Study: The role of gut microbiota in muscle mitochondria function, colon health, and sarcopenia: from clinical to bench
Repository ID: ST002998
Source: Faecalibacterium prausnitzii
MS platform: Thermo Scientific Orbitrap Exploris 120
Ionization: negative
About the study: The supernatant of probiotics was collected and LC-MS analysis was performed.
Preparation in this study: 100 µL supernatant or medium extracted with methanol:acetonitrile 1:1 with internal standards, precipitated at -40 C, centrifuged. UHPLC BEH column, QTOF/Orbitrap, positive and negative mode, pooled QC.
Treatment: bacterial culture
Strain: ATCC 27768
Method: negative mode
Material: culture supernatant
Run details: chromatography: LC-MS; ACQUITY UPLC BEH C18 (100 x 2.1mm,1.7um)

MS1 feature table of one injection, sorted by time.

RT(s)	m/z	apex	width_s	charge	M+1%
118	669.4	9.6e5	11	1	40
118	487.3	9.5e5	5	1	33
118	350.2	7.0e5	5	1	27
118	276.1	6.6e5	3	-	-
118	584.4	6.1e5	3	-	-
118	294.1	6.0e5	3	-	-
118	384.2	5.8e5	6	-	-
118	291.1	5.6e5	5	-	-
118	439.3	5.3e5	8	1	26
118	566.4	2.2e5	4	-	-
118	432.2	1.9e5	6	-	-
118	544.3	1.8e5	7	-	-
119	459.3	2.3e6	3	1	23
119	287.1	2.0e6	3	1	10
119	151.1	1.9e6	4	-	-
119	461.2	1.9e6	5	1	31
119	311.2	1.2e6	4	-	-
119	467.3	1.2e6	3	1	30
119	265.1	1.2e6	5	-	-
119	437.3	9.7e5	3	-	-
119	497.2	8.2e5	3	1	41
119	481.3	8.0e5	3	1	32
119	363.2	6.8e5	5	-	-
119	503.3	6.3e5	3	-	-
119	618.4	5.6e5	3	-	-
119	270.1	5.5e5	6	-	-
119	187.0	5.3e5	4	-	-
119	332.1	4.6e5	3	-	-
119	127.1	4.4e5	5	-	-
119	348.2	4.4e5	7	-	-
119	451.2	4.3e5	3	-	-
119	267.1	3.5e5	3	-	-
119	566.2	3.4e5	3	-	-
119	381.2	3.3e5	3	-	-
119	285.0	3.1e5	4	-	-
119	431.2	2.5e5	5	-	-
119	648.3	2.3e5	3	-	-
119	449.3	2.1e5	7	-	-
119	285.1	1.8e5	7	-	-
119	542.3	1.6e5	8	-	-
119	550.3	1.5e5	5	-	-
120	358.2	1.3e6	7	1	17
120	307.1	8.4e5	4	1	29
120	435.2	3.7e5	3	-	-
120	555.2	3.3e5	4	-	-
120	242.1	2.4e5	9	-	-
120	157.0	1.9e5	11	-	-
120	632.3	1.8e5	3	-	-
120	538.3	1.7e5	5	-	-
120	604.4	1.7e5	5	-	-
120	199.1	2.2e6	4	-	-
120	174.0	1.4e6	9	-	-
120	236.1	1.2e6	3	1	17
120	141.0	1.2e6	18	-	-
120	553.2	1.0e6	4	1	25
120	598.3	7.9e5	4	1	36
120	463.2	6.4e5	4	-	-
120	586.3	3.4e5	7	1	49
120	262.1	3.1e5	5	-	-
120	414.2	1.8e5	9	-	-
120	657.4	1.5e5	5	-	-
121	360.2	2.6e6	3	1	16
121	453.3	2.2e6	5	1	27
121	115.0	1.3e6	4	-	-
121	396.1	1.1e6	3	1	20
121	70.0	1.1e6	4	-	-
121	489.3	8.8e5	4	1	28
121	120.0	8.4e5	4	-	-
121	241.1	7.1e5	5	-	-
121	186.1	7.0e5	8	-	-
121	84.0	6.6e5	18	-	-
121	283.3	5.4e5	22	-	-
121	298.1	4.7e5	3	-	-
121	398.1	4.1e5	3	-	-
121	97.0	2.9e5	4	-	-
121	150.0	2.5e5	5	-	-
121	81.0	2.3e5	4	-	-
121	400.2	2.2e5	4	-	-
121	622.3	1.8e5	7	-	-
121	638.3	1.4e5	5	-	-
122	334.2	2.6e6	3	1	16
122	427.2	1.4e6	5	1	25
122	280.1	1.0e6	3	-	-
122	201.1	7.2e5	13	-	-
122	250.1	6.8e5	5	-	-
122	444.2	4.4e5	3	-	-
122	491.2	3.2e5	5	-	-
122	297.2	1.8e5	4	-	-
122	110.0	1.3e5	11	-	-
122	442.1	1.8e6	3	-	-
122	214.1	1.2e6	4	-	-
122	538.4	8.7e5	5	-	-
122	198.1	7.7e5	6	-	-
122	202.1	6.6e5	5	-	-
122	444.1	6.3e5	3	-	-
122	701.4	2.8e5	4	1	43
122	477.3	2.8e5	8	-	-
122	252.1	2.6e5	8	-	-
122	483.2	2.0e5	4	-	-
122	469.2	1.5e5	11	-	-
